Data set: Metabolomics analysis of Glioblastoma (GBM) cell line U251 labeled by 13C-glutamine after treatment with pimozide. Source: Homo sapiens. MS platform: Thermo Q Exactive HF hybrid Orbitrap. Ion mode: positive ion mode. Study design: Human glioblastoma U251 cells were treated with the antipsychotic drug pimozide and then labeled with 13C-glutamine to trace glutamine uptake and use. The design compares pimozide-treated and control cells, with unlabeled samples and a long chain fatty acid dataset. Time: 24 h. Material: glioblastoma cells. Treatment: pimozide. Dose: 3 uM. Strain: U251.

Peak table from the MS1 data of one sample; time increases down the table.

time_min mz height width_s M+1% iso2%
6.59 780.802 4.0e5 1 - -
6.59 103.050 3.7e5 1 - -
6.59 782.802 3.3e5 1 - -
6.59 174.849 3.3e5 1 - -
6.59 778.806 3.2e5 1 - -
6.59 452.607 2.8e5 1 - -
6.59 784.800 2.3e5 1 - -
6.59 803.732 2.2e5 1 - -
6.59 315.950 2.1e5 1 - -
6.59 60.044 1.3e6 2 - -
6.59 172.851 1.3e6 1 - -
6.59 304.742 6.0e5 1 - -
6.59 759.874 5.7e5 1 - -
6.59 761.873 5.1e5 1 - -
6.59 302.745 4.0e5 1 - -
6.59 306.739 3.7e5 1 - -
6.59 763.870 3.5e5 1 - -
6.59 378.674 3.0e5 1 - -
6.59 380.672 2.4e5 1 - -
6.59 91.054 2.3e5 5 - -
6.59 454.605 2.2e5 1 - -
6.59 748.929 2.0e5 3 - -
6.60 737.988 9.5e5 1 - -
6.60 729.999 9.3e5 1 - -
6.60 757.877 4.9e5 1 - -
6.60 739.984 4.4e5 1 - -
6.60 230.810 2.9e5 1 - -
6.60 358.978 2.8e5 1 - -
6.60 728.001 2.5e5 1 - -
6.60 100.917 2.4e5 1 - -
6.60 360.976 2.4e5 1 - -
6.60 228.812 2.2e5 1 - -
6.60 755.873 2.1e5 1 - -
6.60 242.018 2.0e5 1 - -
6.60 436.632 1.9e5 1 - -
6.60 764.830 1.8e5 1 - -
6.60 738.947 9.4e5 1 - -
6.60 736.948 8.1e5 1 - -
6.60 740.945 7.4e5 1 - -
6.60 742.943 4.4e5 1 - -
6.60 288.768 4.0e5 1 - -
6.60 734.947 4.0e5 1 - -
6.60 286.771 2.9e5 1 - -
6.60 64.016 2.7e5 1 - -
6.60 154.880 2.7e5 1 - -
6.60 745.899 2.7e5 1 - -
6.60 744.940 2.2e5 1 - -
6.60 290.765 2.2e5 1 - -
6.60 203.223 3.3e5 2 12 -
6.60 743.903 3.2e5 1 - -
6.60 741.907 2.4e5 1 - -
6.60 156.877 2.1e5 1 - -
6.60 214.836 2.7e5 1 - -
6.60 212.839 2.4e5 1 - -
6.60 270.797 2.2e5 1 - -
6.61 272.794 3.5e5 1 - -
6.61 274.791 1.8e5 1 - -
6.61 226.045 3.2e5 5 - -
6.62 720.976 7.5e5 3 - -
6.62 258.817 4.3e5 2 - -
6.62 725.932 3.3e5 3 - -
6.62 312.782 2.3e5 2 - -
6.62 284.003 1.8e5 3 - -
6.62 140.903 1.1e6 3 - -
6.62 254.823 6.2e5 3 - -
6.62 200.859 2.4e5 3 - -
6.62 732.886 1.8e5 2 - -
6.62 64.016 3.7e5 3 - -
6.62 316.775 2.4e5 2 - -
6.62 372.737 2.0e5 2 - -
6.62 142.900 1.9e5 3 - -
6.62 727.929 3.7e5 3 - -
6.63 256.820 8.7e5 2 - -
6.63 198.862 7.1e5 3 - -
6.63 196.865 7.0e5 3 - -
6.63 314.779 3.6e5 2 - -
6.63 346.999 2.5e5 3 - -
6.63 722.973 9.1e5 3 - -
6.63 722.014 9.0e5 3 - -
6.63 714.019 8.9e5 3 - -
6.63 343.004 7.4e5 3 - -
6.63 724.971 7.3e5 3 - -
6.63 347.960 4.1e5 3 - -
6.63 726.969 4.0e5 3 - -
6.63 724.009 3.9e5 4 - -
6.63 341.007 3.6e5 3 - -
6.63 718.980 3.5e5 3 - -
6.63 349.957 3.5e5 3 - -
6.63 729.926 3.0e5 3 - -
6.63 290.002 2.5e5 3 - -
6.63 345.963 2.3e5 3 - -
6.63 506.009 2.0e5 3 - -
6.63 502.015 2.0e5 3 - -
6.63 665.017 2.0e5 3 - -
6.63 398.005 1.8e5 3 - -
6.64 504.012 2.7e5 3 - -
6.64 345.002 6.0e5 3 - -
6.64 707.072 3.9e5 4 - -
6.64 342.043 2.4e5 4 - -
6.64 179.040 2.2e5 4 - -
6.64 497.059 2.0e5 4 - -
6.65 338.049 7.3e5 4 - -
6.65 719.053 6.8e5 4 - -
6.65 340.046 6.6e5 3 - -
6.65 446.053 4.5e5 3 12 61
6.65 336.052 3.8e5 4 - -
6.65 444.056 3.6e5 4 17 -
6.65 499.057 2.7e5 4 - -
6.65 177.043 2.5e5 4 - -
6.65 285.046 2.0e5 4 - -
6.65 501.054 2.0e5 4 - -
6.65 721.050 1.9e5 4 - -
6.65 660.062 1.9e5 4 - -
6.66 232.987 3.3e5 1 - -
6.66 134.045 1.3e6 1 4 -
6.66 158.044 1.2e6 1 7 -
6.66 98.984 1.1e6 3 - -
6.66 180.086 5.7e5 1 - -
6.66 88.039 2.4e5 1 - -
6.67 123.044 9.4e5 2 9 -
6.67 282.279 7.3e5 1 19 -
6.67 130.050 6.6e5 2 - -
6.67 208.081 6.1e5 1 - -
6.67 172.037 5.6e5 3 - -
6.67 119.049 5.1e5 2 - -
6.67 147.044 4.8e5 2 - -
6.67 219.026 4.0e5 1 - -
6.67 135.066 4.0e5 2 - -
6.67 204.064 4.0e5 1 - -
6.67 184.073 3.8e5 2 - -
6.67 156.138 3.3e5 11 - -
6.67 99.044 3.3e5 3 - -
6.67 144.065 2.8e5 2 - -
6.67 95.049 2.6e5 2 - -
6.67 101.059 2.6e5 3 - -
6.67 383.115 2.4e5 1 - -
6.67 109.065 2.3e5 4 - -
6.67 153.091 2.0e5 5 - -
6.67 266.074 7.7e5 4 10 -
6.67 123.080 7.3e5 4 - -
6.67 97.065 6.0e5 3 - -
6.67 262.128 6.0e5 2 14 -
6.67 280.263 4.2e5 2 22 -
6.67 278.159 4.0e5 2 - -
6.67 185.014 4.0e5 2 - -
6.67 111.080 3.5e5 4 - -
6.67 352.196 3.4e5 2 22 -
6.67 115.075 3.3e5 2 - -
6.67 216.030 3.1e5 1 - -
6.67 91.054 3.1e5 2 - -
6.67 277.089 3.0e5 1 - -
6.67 340.196 3.0e5 1 30 -
6.67 230.063 2.8e5 1 - -
6.67 263.073 2.6e5 1 - -
6.67 214.011 2.5e5 2 - -
6.67 139.075 2.3e5 4 - -
6.67 95.085 2.2e5 3 - -
6.67 113.059 2.1e5 3 - -
6.67 334.185 2.1e5 3 - -
6.67 170.117 2.0e5 2 - -
6.67 95.024 2.0e5 3 - -
6.67 414.233 1.9e5 1 - -
6.67 279.159 1.9e5 3 - -
6.67 398.238 1.8e5 2 - -
6.67 109.101 1.8e5 4 - -
6.67 171.101 1.8e5 9 - -
6.67 123.055 9.6e5 5 - -
6.67 188.103 8.3e5 3 - -
6.67 129.066 8.0e5 2 - -
6.67 194.117 7.6e5 11 - -
6.67 192.116 7.5e5 3 - -
6.67 128.070 6.1e5 2 - -
6.67 322.185 5.0e5 9 - -
6.67 169.086 5.0e5 4 10 -
6.67 144.102 4.6e5 4 - -
6.67 336.201 4.1e5 2 17 -
6.67 183.101 3.5e5 3 - -
6.67 204.123 3.3e5 4 - -
6.67 296.257 3.0e5 3 18 -
6.67 290.159 2.7e5 2 - -
6.67 292.175 2.3e5 3 - -
6.67 141.091 2.1e5 4 - -
6.67 324.201 2.1e5 2 33 -
6.67 188.128 2.0e5 4 - -
6.67 380.227 1.9e5 3 - -
6.67 221.148 1.9e5 5 - -
6.67 227.127 1.9e5 3 - -
6.67 354.211 1.8e5 2 - -
6.67 192.032 1.2e6 2 7 3
6.67 146.027 4.9e5 3 - -
6.67 172.133 2.8e5 4 - -
6.67 262.164 2.4e5 3 - -
6.67 152.093 2.4e5 2 - -
6.67 459.186 5.8e5 2 44 -
6.67 138.091 5.3e5 11 - -
6.67 204.086 2.3e5 2 - -
6.67 70.065 1.8e5 4 - -
6.68 152.070 3.5e5 6 - -
6.68 69.045 3.0e5 11 - -
6.68 131.081 2.7e5 4 - -
6.68 318.190 1.9e5 4 - -
6.68 161.596 2.6e5 9 - -
6.68 320.188 1.0e6 10 - -
6.68 76.021 2.5e5 2 - -
6.68 487.177 8.7e5 2 26 -
6.68 130.159 4.3e5 11 - -
6.68 224.128 4.1e5 11 - -
6.69 160.598 7.4e5 9 - -
6.69 170.081 1.8e5 8 - -
6.69 132.077 3.9e5 4 - -
6.69 435.162 2.5e5 8 - -
6.69 176.992 5.6e5 3 - -
6.69 74.096 2.4e5 11 - -
6.69 321.191 2.1e5 10 - -
6.69 222.112 2.0e5 10 - -
6.69 198.974 2.2e5 4 - -
6.70 114.091 3.8e5 10 - -
6.70 271.075 1.8e5 5 - -
6.70 282.048 5.4e5 4 11 -
6.70 136.062 4.5e5 6 - -
6.71 235.129 2.9e5 2 - -
6.71 345.130 6.6e5 9 15 -
6.71 373.125 3.3e5 8 - -
6.71 419.164 2.7e5 8 23 -
6.71 102.128 2.6e5 11 - -
6.72 287.089 9.2e5 9 12 8
6.72 361.125 6.3e5 8 16 -
6.72 299.089 5.5e5 9 13 8
6.72 313.105 2.2e5 9 - -
6.72 375.141 2.2e5 8 - -
6.72 74.060 2.0e5 15 - -
6.73 122.081 7.4e5 6 - -
6.73 301.104 3.9e5 9 - -
6.73 225.052 1.9e5 8 - -
6.73 357.130 3.3e5 9 - -
6.74 173.078 2.5e5 10 - -
6.74 171.076 1.0e6 4 - -
6.74 197.079 3.3e5 8 - -
6.74 253.104 2.0e5 8 - -
6.75 211.094 2.2e5 7 - -
6.75 61.028 7.4e5 10 - -
6.76 163.042 3.9e5 4 - -
6.76 263.159 2.2e5 3 - -
6.76 343.172 1.8e5 8 19 -
6.76 233.063 4.7e5 3 10 -
6.76 156.102 3.4e5 6 10 -
6.77 385.128 6.8e5 3 17 -
6.77 258.662 8.5e5 3 29 -
6.77 327.141 2.3e5 8 - -
6.78 271.115 7.5e5 7 12 -
6.78 250.081 5.7e5 6 - -
6.78 345.151 4.0e5 8 - -
6.78 285.130 3.5e5 8 - -
6.78 269.136 3.1e5 9 - -
6.78 263.073 2.9e5 4 12 -
6.78 267.120 2.9e5 7 - -
6.78 283.114 2.8e5 8 - -
6.78 403.196 2.3e5 7 22 -
6.78 357.152 1.9e5 8 - -
6.78 203.052 7.8e5 3 7 -
6.78 329.156 6.6e5 7 - -
6.78 341.156 2.9e5 7 - -
6.78 385.183 2.8e5 8 - -
6.78 219.026 2.2e5 3 - -
6.78 313.162 2.1e5 9 - -
6.79 598.838 3.2e5 3 - -
6.79 311.146 3.0e5 8 - -
6.79 598.587 2.2e5 3 107 -
6.79 364.701 2.1e5 3 42 -
6.79 797.778 2.0e5 3 120 -
6.80 335.094 3.2e5 2 12 -
6.80 155.974 3.0e5 9 - -
6.80 330.139 2.7e5 3 12 -
6.81 371.112 3.2e5 2 19 -
6.81 120.102 2.7e5 7 - -
6.81 147.076 2.7e5 2 - -
6.81 101.060 5.0e5 2 - -
6.82 100.075 3.3e5 3 - -
6.82 213.052 1.9e5 7 - -
6.82 327.120 2.9e5 8 14 -
6.82 283.094 2.6e5 9 - -
6.82 269.078 1.9e5 8 - -
6.82 343.114 2.9e5 9 - -
6.82 401.154 2.7e5 9 22 -
6.82 351.068 1.8e5 3 - -
6.82 300.131 1.8e5 1 - -
6.82 152.022 6.2e5 2 - -
6.82 266.055 4.7e5 1 10 -
6.83 156.042 2.5e5 1 - -
6.83 360.750 6.5e5 1 48 -
6.83 183.006 2.4e5 1 - -
6.83 162.050 1.8e5 1 - -
6.83 180.105 5.7e5 2 - -
6.83 246.912 5.0e5 2 - -
6.83 178.992 2.4e5 1 - -
6.83 248.909 2.1e5 2 - -
6.83 260.927 1.9e5 2 - -
6.83 96.922 8.1e5 2 - -
6.83 98.919 3.2e5 2 - -
6.83 60.064 1.1e6 1 - -
6.83 112.895 9.5e5 2 - -
6.83 114.893 4.1e5 1 - -
6.83 60.057 4.0e5 1 - -
6.83 262.885 2.9e5 1 - -
6.83 232.896 2.9e5 2 - -
6.83 248.870 1.9e5 1 - -
6.84 309.137 1.3e6 1 18 -
6.84 144.047 1.1e6 1 - -
6.84 220.901 1.0e6 1 - -
6.84 206.886 7.7e5 1 - -
6.84 179.035 4.2e5 1 - -
6.84 234.917 4.2e5 1 - -
6.84 536.856 3.2e5 1 - -
6.84 358.873 3.2e5 1 - -
6.84 372.849 3.1e5 1 - -
6.84 290.847 2.9e5 1 - -
6.84 304.862 2.8e5 1 - -
6.84 188.074 2.5e5 1 - -
6.84 386.865 2.4e5 1 - -
6.84 181.033 2.1e5 1 - -
6.84 222.899 2.1e5 1 - -
6.84 518.924 1.5e6 1 - -
6.84 356.876 1.4e6 1 - -
6.84 450.936 1.3e6 1 - -
6.84 424.863 1.3e6 1 - -
6.84 506.866 1.2e6 1 - -
6.84 520.882 1.2e6 1 - -
6.84 302.904 1.2e6 1 - -
6.84 452.895 1.1e6 1 - -
6.84 300.945 1.0e6 1 - -
6.84 247.165 8.1e5 1 - -
6.84 588.868 7.6e5 1 - -
6.84 325.132 7.5e5 1 - -
6.84 384.907 7.4e5 1 - -
6.84 290.886 6.8e5 1 - -
6.84 492.850 6.6e5 1 - -
6.84 574.852 6.6e5 1 - -
6.84 534.898 6.0e5 1 - -
6.84 382.948 5.6e5 1 - -
6.84 108.948 5.5e5 1 - -
6.84 192.910 5.5e5 1 - -
6.84 602.884 5.4e5 1 - -
6.84 276.871 5.3e5 1 - -
6.84 342.860 4.8e5 1 - -
6.84 600.926 4.7e5 1 - -
6.84 656.852 4.3e5 1 - -
6.84 454.853 4.1e5 1 - -
6.84 372.889 4.0e5 1 - -
6.84 312.300 3.9e5 1 - -
6.84 440.875 3.7e5 1 - -
6.84 670.868 3.6e5 1 - -
6.84 522.839 3.6e5 1 - -
6.84 738.857 3.3e5 1 - -
6.84 410.848 3.2e5 1 - -
6.84 560.836 3.1e5 1 - -
6.84 466.911 3.1e5 1 - -
6.84 508.865 3.1e5 1 - -
6.84 522.881 3.0e5 1 - -
6.84 440.837 2.9e5 1 - -
6.84 454.892 2.8e5 0 - -
6.84 426.861 2.8e5 1 - -
6.84 642.837 2.8e5 1 - -
6.84 724.843 2.7e5 1 - -
6.84 616.898 2.6e5 1 - -
6.84 462.861 2.6e5 1 - -
6.84 304.902 2.5e5 1 - -
6.84 140.082 2.5e5 1 - -
6.84 694.849 2.3e5 1 - -
6.84 478.874 2.3e5 1 - -
6.84 139.098 2.3e5 1 - -
6.84 508.823 2.2e5 1 - -
6.84 328.885 2.2e5 1 - -
6.84 386.175 2.2e5 1 - -
6.84 574.897 2.1e5 1 - -
6.84 590.827 2.0e5 1 - -
6.84 572.894 1.5e6 1 - -
6.84 326.886 1.4e6 1 - -
6.84 476.876 1.2e6 1 - -
6.84 586.910 1.2e6 1 - -
6.84 558.878 1.1e6 1 - -
6.84 366.974 1.0e6 1 - -
6.84 640.879 8.0e5 1 - -
6.84 654.896 7.1e5 1 - -
6.84 394.874 6.4e5 1 - -
6.84 127.123 6.0e5 1 - -
6.84 626.863 5.1e5 1 - -
6.84 708.866 4.8e5 1 - -
6.84 722.882 4.7e5 1 - -
6.84 532.940 4.4e5 1 - -
6.84 544.864 3.9e5 1 - -
6.84 668.912 3.7e5 1 - -
6.84 736.897 3.1e5 1 - -
6.84 163.098 2.9e5 1 - -
6.84 446.887 2.9e5 1 - -
6.84 776.854 2.8e5 1 - -
6.84 790.869 2.7e5 1 - -
6.84 176.936 2.6e5 1 - -
6.84 520.923 2.3e5 1 - -
6.84 378.899 8.6e5 1 - -
6.84 516.965 8.2e5 1 - -
